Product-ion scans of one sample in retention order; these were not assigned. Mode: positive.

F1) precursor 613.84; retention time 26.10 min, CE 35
```
590.02 <26>
570.77 <100>
525.36 <66>
448.05 <16>
427.39 <11>
335.15 <16>
```

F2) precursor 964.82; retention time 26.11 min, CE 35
```
921.25 <100>
594.42 <18>
```

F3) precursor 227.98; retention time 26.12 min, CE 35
```
209.35 <2>
186.93 <100>
```

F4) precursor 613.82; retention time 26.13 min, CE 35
```
601.64 <60>
578.03 <27>
570.02 <60>
567.77 <100>
449.94 <45>
```

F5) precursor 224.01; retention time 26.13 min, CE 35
```
208.10 <9>
207.04 <37>
202.91 <2>
200.54 <4>
193.01 <4>
182.95 <100>
178.32 <5>
152.05 <7>
```

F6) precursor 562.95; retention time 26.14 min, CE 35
```
562.86 <11>
553.49 <31>
548.15 <64>
545.20 <22>
532.96 <63>
527.02 <100>
508.75 <9>
498.89 <16>
370.83 <9>
```

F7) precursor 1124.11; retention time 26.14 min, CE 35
```
1096.81 <100>
1068.39 <87>
1052.69 <47>
1004.00 <44>
955.75 <12>
877.94 <28>
570.44 <11>
```

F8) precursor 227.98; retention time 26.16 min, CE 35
```
186.91 <100>
125.13 <4>
```

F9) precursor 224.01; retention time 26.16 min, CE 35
```
208.11 <2>
207.20 <45>
206.34 <9>
203.65 <4>
200.75 <8>
182.88 <100>
178.04 <6>
165.03 <3>
```

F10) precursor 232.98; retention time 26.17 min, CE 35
```
217.81 <9>
209.91 <23>
205.07 <3>
191.85 <100>
177.14 <5>
```

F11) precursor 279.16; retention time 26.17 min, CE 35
```
262.29 <3>
261.08 <6>
256.06 <2>
251.34 <3>
239.00 <3>
237.61 <12>
235.19 <3>
233.03 <2>
207.06 <5>
204.93 <100>
204.28 <24>
166.98 <24>
149.02 <21>
```

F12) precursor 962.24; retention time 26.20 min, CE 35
```
912.93 <23>
887.51 <46>
804.01 <100>
773.76 <28>
276.47 <30>
```

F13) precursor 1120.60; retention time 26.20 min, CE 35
```
1075.73 <100>
636.06 <89>
```

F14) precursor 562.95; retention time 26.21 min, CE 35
```
544.82 <76>
531.37 <38>
527.00 <12>
524.59 <24>
521.71 <34>
519.27 <19>
517.04 <83>
513.34 <100>
489.72 <25>
331.39 <9>
```

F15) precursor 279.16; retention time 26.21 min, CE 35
```
272.87 <5>
261.10 <11>
238.03 <12>
233.26 <3>
222.89 <3>
204.87 <100>
204.25 <7>
202.97 <5>
198.43 <3>
166.89 <17>
149.05 <21>
```

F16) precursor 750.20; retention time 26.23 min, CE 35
```
714.37 <100>
```

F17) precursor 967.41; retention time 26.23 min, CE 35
```
651.00 <67>
626.03 <99>
323.34 <100>
```

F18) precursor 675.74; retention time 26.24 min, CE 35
```
667.05 <66>
658.70 <37>
657.45 <100>
642.87 <82>
634.77 <64>
588.98 <24>
421.20 <43>
399.26 <55>
```

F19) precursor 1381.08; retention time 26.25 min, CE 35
```
1344.46 <100>
1093.38 <19>
1087.56 <18>
974.88 <32>
823.31 <80>
465.24 <59>
```

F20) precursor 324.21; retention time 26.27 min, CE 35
```
268.14 <100>
212.07 <2>
```

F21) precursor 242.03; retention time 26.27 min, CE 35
```
223.43 <4>
218.66 <6>
213.66 <10>
210.12 <7>
206.21 <5>
200.88 <100>
197.81 <3>
181.29 <5>
144.07 <5>
141.23 <2>
121.03 <4>
```

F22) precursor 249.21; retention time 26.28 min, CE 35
```
240.06 <7>
231.10 <7>
224.70 <3>
220.95 <3>
213.22 <2>
203.18 <3>
174.98 <11>
173.08 <100>
172.47 <21>
158.90 <4>
134.94 <4>
132.62 <3>
116.93 <7>
114.79 <49>
108.87 <3>
100.69 <7>
```

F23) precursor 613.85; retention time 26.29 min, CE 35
```
551.87 <100>
500.00 <30>
239.17 <86>
```

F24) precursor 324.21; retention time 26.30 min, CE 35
```
268.13 <100>
212.14 <3>
```

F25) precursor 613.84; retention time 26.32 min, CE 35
```
167.21 <100>
```

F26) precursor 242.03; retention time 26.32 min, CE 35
```
218.71 <5>
211.97 <7>
209.93 <3>
200.84 <100>
198.14 <7>
197.47 <3>
106.01 <3>
```

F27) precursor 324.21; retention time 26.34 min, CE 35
```
268.21 <100>
212.15 <3>
```

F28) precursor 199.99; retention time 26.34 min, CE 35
```
181.90 <4>
176.73 <4>
158.93 <100>
157.75 <3>
97.06 <3>
```

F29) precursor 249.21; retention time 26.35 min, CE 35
```
230.94 <10>
221.06 <3>
206.95 <3>
203.01 <3>
193.27 <2>
190.97 <2>
174.97 <12>
172.87 <100>
116.97 <5>
114.95 <25>
114.26 <3>
100.79 <4>
```

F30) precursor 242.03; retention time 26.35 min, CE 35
```
224.00 <10>
218.85 <4>
210.09 <5>
204.97 <2>
200.93 <100>
153.06 <3>
109.02 <2>
107.03 <3>
```

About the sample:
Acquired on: LTQ-FT (Thermo Fisher Scientific)
This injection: a blank or control run
Dataset: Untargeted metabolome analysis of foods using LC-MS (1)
